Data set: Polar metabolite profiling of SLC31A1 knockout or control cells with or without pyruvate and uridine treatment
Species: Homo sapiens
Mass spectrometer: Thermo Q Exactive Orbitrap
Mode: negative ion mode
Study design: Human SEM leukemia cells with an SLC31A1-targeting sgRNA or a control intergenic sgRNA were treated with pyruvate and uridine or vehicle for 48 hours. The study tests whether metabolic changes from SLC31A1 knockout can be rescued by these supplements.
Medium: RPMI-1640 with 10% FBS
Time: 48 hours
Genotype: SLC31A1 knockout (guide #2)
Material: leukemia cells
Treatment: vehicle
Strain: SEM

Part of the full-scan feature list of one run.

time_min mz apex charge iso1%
4.81 261.214 3.0e6 - -
4.81 231.990 2.5e7 - -
4.81 205.987 1.2e7 - -
4.81 244.974 7.6e6 - -
4.81 215.995 5.2e6 - -
4.81 164.018 3.6e6 - -
4.81 154.996 3.4e6 - -
4.81 205.974 2.5e6 - -
4.81 201.002 2.2e6 - -
4.81 188.984 2.1e6 - -
4.84 110.991 3.2e7 1 8
4.84 304.978 6.9e6 - -
4.86 257.945 3.6e6 - -
4.86 226.009 3.9e6 - -
4.86 352.981 2.7e6 - -
4.86 235.978 2.3e6 - -
4.88 256.974 4.5e6 - -
4.88 394.897 4.5e6 - -
4.88 395.050 2.3e6 - -
4.89 152.989 2.0e8 1 6
4.89 277.994 4.6e6 - -
4.89 306.967 4.2e6 - -
4.91 309.985 6.7e6 - -
4.91 790.943 3.4e8 1 37
4.91 87.885 1.6e7 - -
4.91 794.940 8.7e6 - -
4.91 185.969 4.7e6 - -
4.91 307.004 4.3e6 - -
4.91 202.987 3.2e6 - -
4.91 154.003 3.2e6 - -
4.91 262.984 2.8e6 - -
4.91 258.999 2.6e6 - -
4.94 110.991 3.0e7 - -
4.94 155.993 1.8e7 - -
4.94 123.999 9.5e6 - -
4.94 394.931 6.4e6 - -
4.94 394.756 5.0e6 - -
4.94 188.984 2.2e6 - -
4.96 169.992 1.1e8 - -
4.96 197.987 1.1e8 1 8
4.96 230.990 3.6e7 - -
4.96 228.979 7.9e6 - -
4.96 201.992 7.5e6 - -
4.96 258.088 5.3e6 - -
4.96 189.992 3.0e6 - -
4.96 795.942 2.5e6 - -
4.96 178.987 2.2e6 - -
4.96 200.013 2.1e6 - -
4.98 258.010 8.1e6 - -
4.99 151.981 7.5e6 - -
4.99 261.995 4.7e6 - -
4.99 139.023 2.8e6 - -
4.99 241.974 1.8e6 - -
5.01 257.982 2.6e9 - -
5.01 229.987 3.0e8 - -
5.01 259.977 2.3e8 1 14
5.01 308.981 5.3e7 - -
5.01 231.982 2.9e7 - -
5.01 275.972 4.4e6 - -
5.01 243.985 3.1e6 - -
5.04 138.986 3.7e8 - -
5.04 301.012 7.1e6 1 18
5.04 204.979 5.9e6 - -
5.04 171.988 5.5e6 - -
5.04 395.173 4.5e6 - -
5.04 94.996 4.4e6 - -
5.04 307.003 3.9e6 - -
5.04 201.021 2.7e6 - -
5.04 234.985 1.9e6 - -
5.06 153.997 3.6e8 - -
5.06 275.980 5.1e7 - -
5.06 276.988 3.4e7 - -
5.06 154.985 9.7e6 - -
5.06 258.091 7.3e6 - -
5.06 217.987 6.4e6 - -
5.06 162.002 5.8e6 - -
5.06 321.985 3.0e6 - -
5.06 205.974 2.6e6 - -
5.06 176.984 1.8e6 - -
5.08 394.966 2.3e9 1 17
5.08 306.986 5.5e8 - -
5.08 257.954 1.0e7 - -
5.09 793.943 2.7e7 - -
5.09 203.995 7.0e6 - -
5.09 87.884 5.1e6 - -
5.09 305.970 4.4e6 - -
5.09 174.002 3.4e6 - -
5.09 189.979 1.9e6 - -
5.10 257.959 1.1e7 - -
5.10 274.980 7.7e6 - -
5.10 257.938 2.1e6 - -
5.11 140.982 1.8e7 - -
5.11 394.939 1.7e7 - -
5.11 257.970 1.3e7 - -
5.11 135.986 7.5e6 - -
5.11 175.010 5.6e6 - -
5.11 98.743 4.7e6 - -
5.13 351.979 2.0e7 - -
5.13 277.991 4.1e6 - -
5.13 394.882 3.0e6 - -
5.13 397.964 2.9e7 - -
5.13 139.989 2.7e7 1 7
5.13 213.992 2.2e7 - -
5.13 170.995 8.0e6 - -
5.13 257.870 6.0e6 - -
5.13 106.996 4.5e6 - -
5.13 394.759 4.4e6 - -
5.13 173.007 1.8e6 - -
5.15 395.020 1.2e7 1 17
5.15 258.010 8.6e6 - -
5.15 257.945 3.3e6 - -
5.16 307.989 6.8e7 1 11
5.16 260.992 3.4e7 - -
5.16 227.005 1.6e7 - -
5.16 171.015 5.9e6 - -
5.16 398.959 5.8e6 - -
5.16 154.996 3.6e6 - -
5.16 154.994 1.7e6 - -
5.18 395.008 9.9e6 - -
5.18 258.004 7.2e6 - -
5.18 395.036 4.2e6 - -
5.18 307.023 3.1e6 - -
5.18 307.015 2.3e6 - -
5.18 257.963 6.6e6 - -
5.18 257.873 6.3e6 - -
5.21 123.999 8.6e6 - -
5.21 199.983 6.1e6 - -
5.21 258.096 4.6e6 - -
5.21 229.016 2.5e6 - -
5.23 394.743 1.8e6 - -
5.23 153.993 8.3e6 - -
5.23 258.000 5.6e6 - -
5.23 259.970 3.0e6 - -
5.23 257.865 2.4e6 - -
5.26 228.013 1.9e7 - -
5.26 106.996 5.4e6 - -
5.26 395.000 4.3e6 - -
5.28 155.000 2.4e7 - -
5.28 812.923 4.7e6 - -
5.31 138.020 3.3e7 - -
5.31 257.870 4.5e6 - -
5.31 272.002 4.5e6 - -
5.31 226.009 3.1e6 - -
5.31 87.997 3.0e6 - -
5.31 168.046 2.1e6 - -
5.31 156.996 1.9e6 - -
5.31 108.004 1.9e6 - -
5.35 307.023 1.9e6 - -
5.38 277.990 2.2e6 - -
5.38 198.015 4.5e6 - -
5.41 394.750 2.5e6 - -
5.43 275.013 1.2e7 - -
5.45 269.039 6.3e6 1 23
5.46 758.971 4.8e6 1 32
5.46 276.016 2.1e6 - -
5.47 362.993 1.1e7 1 16
5.47 258.019 1.7e6 - -
5.48 245.015 2.9e6 - -
5.50 80.965 2.4e6 - -
5.53 395.171 2.1e6 - -
5.55 89.024 1.6e7 - -
5.55 394.987 3.4e6 - -
5.55 258.091 2.2e6 - -
5.60 94.981 2.6e6 - -
5.63 89.024 1.7e7 - -
5.65 395.036 2.0e6 - -
5.65 153.993 3.2e6 - -
5.65 257.963 1.9e6 - -
5.70 394.987 3.9e6 - -
5.70 137.105 1.8e6 - -
5.73 177.041 3.3e6 - -
5.77 257.959 1.9e6 - -
5.78 130.087 3.5e6 - -
5.80 233.030 3.3e6 - -
5.80 111.009 2.8e6 - -
5.82 99.009 4.0e6 - -
5.85 142.999 4.8e6 - -
5.85 173.009 4.4e6 - -
5.85 145.014 1.7e6 - -
5.87 129.019 8.9e6 - -
5.87 112.988 2.9e6 - -
5.87 190.036 2.6e6 - -
5.87 138.002 1.8e6 - -
5.90 110.991 1.3e7 - -
5.90 394.754 2.4e6 1 13
5.90 258.000 2.3e6 - -
5.90 409.044 2.2e6 - -
5.90 257.871 2.2e6 - -
5.90 391.033 2.0e6 - -
5.90 395.168 1.9e6 - -
5.90 258.088 1.9e6 - -
5.92 191.020 2.1e6 - -
6.05 153.993 2.8e6 - -
6.09 394.924 5.1e6 - -
6.09 428.934 1.8e6 - -
6.09 89.024 1.9e7 - -
6.16 394.896 1.8e6 - -
6.17 426.938 1.5e7 1 16
6.17 812.924 8.9e6 - -
6.17 110.991 7.1e6 - -
6.17 416.947 6.3e6 - -
6.17 139.989 5.4e6 - -
6.17 586.993 2.6e6 - -
6.17 391.033 1.7e6 - -
6.22 153.992 3.0e6 - -
6.29 394.760 1.8e6 - -
6.31 395.176 1.7e6 - -
6.38 395.036 1.8e6 - -
6.43 394.897 1.8e6 - -
6.46 153.992 2.5e6 - -
6.49 139.989 4.4e6 - -
6.49 154.985 2.2e6 - -
6.56 395.008 3.2e6 - -
6.56 395.172 2.1e6 1 14
6.58 395.036 1.7e6 - -
6.61 89.024 1.1e7 - -
6.64 394.987 3.1e6 - -
6.66 394.758 1.9e6 - -
6.89 758.971 2.5e6 1 38
6.91 75.009 3.7e6 - -
6.94 119.035 9.0e6 - -
6.98 586.993 3.9e6 1 26
6.99 89.024 1.8e7 1 4
7.03 391.033 4.0e6 1 15
7.05 362.993 8.1e6 - -
7.06 128.035 1.9e7 1 6
7.06 75.009 1.2e7 - -
7.06 275.013 7.7e6 - -
7.11 364.991 3.6e7 1 14
7.11 119.035 1.1e7 1 4
7.11 172.025 2.1e6 - -
7.13 89.024 1.6e7 - -
7.13 75.009 1.4e7 - -
7.13 115.004 3.5e6 1 4
7.13 99.009 2.2e6 - -
7.16 114.056 4.1e6 1 7
7.18 191.020 1.9e7 1 7
7.18 129.019 1.3e7 - -
7.18 383.047 3.3e6 1 15
7.23 274.000 2.3e6 1 17
7.28 130.015 1.9e6 - -
7.30 261.062 2.6e7 1 12
7.30 396.961 5.9e6 - -
7.31 105.019 2.7e7 - -
7.31 171.030 6.2e6 1 7
7.31 305.033 2.5e6 - -
7.31 233.030 2.3e6 - -
7.31 461.075 1.8e6 - -
7.36 94.981 2.4e6 - -
7.36 138.002 2.3e6 1 6
7.36 99.009 1.7e6 - -
7.38 105.019 2.7e7 1 3
7.38 219.032 3.6e6 1 7
7.38 181.992 3.0e6 - -
7.45 394.966 8.4e7 1 16
7.45 257.982 2.2e7 1 13
7.45 306.986 1.1e7 1 12
7.45 138.986 3.2e6 - -
7.45 152.989 2.8e6 1 8
7.45 178.992 2.6e6 - -
7.45 426.938 2.2e6 1 14
7.45 229.987 2.2e6 1 12
7.45 790.943 2.0e6 - -
7.45 148.994 1.9e6 - -
7.50 323.062 3.1e6 - -
7.53 257.982 1.4e7 1 12
7.53 306.986 9.5e6 - -
7.55 147.030 2.7e6 - -
7.58 135.030 2.4e6 - -
7.63 94.981 3.6e6 - -
7.65 88.004 2.6e6 - -
7.70 277.038 2.6e6 - -
7.70 363.038 2.5e6 1 11
7.70 103.004 1.3e7 - -
7.70 130.015 1.0e7 1 5
7.70 131.035 3.1e6 1 5
7.75 88.004 2.9e6 - -
7.80 103.004 4.3e7 - -
7.83 335.043 6.3e7 1 11
7.83 334.047 1.6e7 - -
7.83 173.009 7.5e6 - -
7.83 367.070 3.5e6 1 14
7.83 369.014 2.4e6 1 10
7.83 355.052 2.3e6 1 11
7.88 195.051 1.2e7 1 7
7.88 327.057 1.1e7 1 12
7.88 337.059 8.6e6 1 11
7.88 336.062 2.4e6 - -
7.90 163.025 2.6e8 1 6
7.90 103.004 6.9e7 1 3
7.90 307.048 2.6e7 1 10
7.90 306.052 6.3e6 - -
7.93 75.009 5.7e6 - -
7.93 135.023 2.7e6 - -
7.93 299.062 2.4e6 - -
7.93 117.019 2.3e6 - -
7.95 309.064 6.0e6 1 10
7.95 165.040 8.2e7 1 6
7.95 279.053 3.4e7 1 8
7.95 320.998 1.8e6 1 13
7.95 163.032 1.7e6 - -
7.97 278.057 8.4e6 - -
7.98 135.030 5.8e8 1 0
7.98 136.033 2.6e7 - -
8.00 245.043 3.9e6 1 8
8.00 226.997 2.5e6 1 10
8.00 71.014 2.4e6 - -
8.00 177.041 2.1e6 - -
8.03 309.047 1.4e7 1 12
8.03 281.051 1.1e7 1 10
8.05 145.007 3.2e6 - -
8.08 144.007 2.0e6 - -
8.10 337.042 6.1e6 1 17
8.10 145.014 8.9e8 1 6
8.10 115.004 2.3e7 1 4
8.10 191.020 1.9e7 1 6
8.10 291.036 1.0e7 1 12
8.10 180.991 8.8e6 - -
8.10 87.009 6.7e6 - -
8.10 96.970 6.4e6 - -
8.10 182.988 2.9e6 - -
8.10 99.009 2.8e6 - -
8.10 98.967 2.4e6 - -
8.10 179.056 2.0e6 - -
8.10 383.047 1.8e6 1 17
8.10 391.033 1.8e6 - -
8.13 142.999 5.8e6 1 6
8.13 208.986 2.0e6 - -
8.15 190.036 1.0e7 1 9
8.15 136.034 7.0e6 - -
8.15 363.038 3.6e6 1 11
8.18 87.009 6.0e6 1 4
8.18 289.037 1.9e6 - -
8.28 161.009 1.9e6 - -
8.30 231.051 3.5e6 1 13
8.33 169.014 2.7e6 1 8
8.35 94.981 3.0e6 - -
8.45 391.089 2.0e6 1 19
8.48 94.981 2.8e6 - -
8.48 75.009 2.0e6 - -
8.50 165.041 1.8e8 1 6
8.50 339.075 2.1e7 1 10
8.50 309.064 7.8e6 1 12
8.50 338.078 5.1e6 - -
8.50 337.059 4.0e6 1 11
8.50 335.062 3.5e6 1 31
8.50 147.030 3.1e6 - -
8.50 87.009 3.1e6 - -
8.50 308.068 2.0e6 - -
8.58 394.966 4.2e7 1 15
8.58 306.986 6.6e6 1 9
8.58 257.982 5.8e6 1 14
8.60 265.057 3.0e6 1 13
8.64 365.054 1.9e6 - -
8.68 94.981 4.5e6 - -
8.68 119.035 1.7e6 - -
8.69 349.059 3.0e6 1 14
8.69 245.030 2.7e6 - -
8.70 124.007 8.5e6 - -
8.70 87.009 7.7e6 - -
8.70 341.073 2.2e6 1 13
8.74 339.057 3.0e6 - -
8.75 177.029 2.2e7 - -
8.75 174.965 4.5e6 - -
8.77 124.007 1.6e7 1 3
8.77 300.040 4.8e6 - -
8.77 175.010 1.7e6 - -
8.80 175.050 2.5e6 - -
8.82 175.017 1.7e7 - -
8.82 175.014 6.2e6 - -
8.82 175.011 3.4e6 - -
8.82 175.040 2.4e6 - -
8.85 351.057 6.2e7 1 17
8.85 175.086 7.3e6 - -
8.85 175.037 4.3e6 - -
8.85 358.047 3.4e6 - -
8.87 115.004 5.7e7 1 4
8.87 113.024 4.8e6 - -
8.87 174.017 4.5e6 - -
8.87 112.988 3.0e6 - -
8.87 86.001 1.8e6 - -
8.89 346.056 6.3e6 1 18
8.90 175.025 2.6e9 1 7
8.90 87.009 1.8e7 1 3
8.90 522.088 6.4e6 1 20
8.90 353.062 1.8e6 - -
8.95 175.018 1.8e7 - -
8.95 127.004 8.0e6 - -
8.95 99.009 3.5e6 - -
8.95 335.043 2.5e6 - -
8.95 211.002 1.8e6 - -
8.97 175.033 1.9e7 - -
8.97 175.087 7.5e6 - -
8.97 86.001 1.8e6 - -
9.00 359.043 1.3e7 1 13
9.00 409.099 4.5e6 - -
9.00 331.072 4.2e6 1 16
9.00 373.039 3.6e6 1 23
9.00 145.062 2.7e6 - -
9.02 175.031 1.9e7 - -
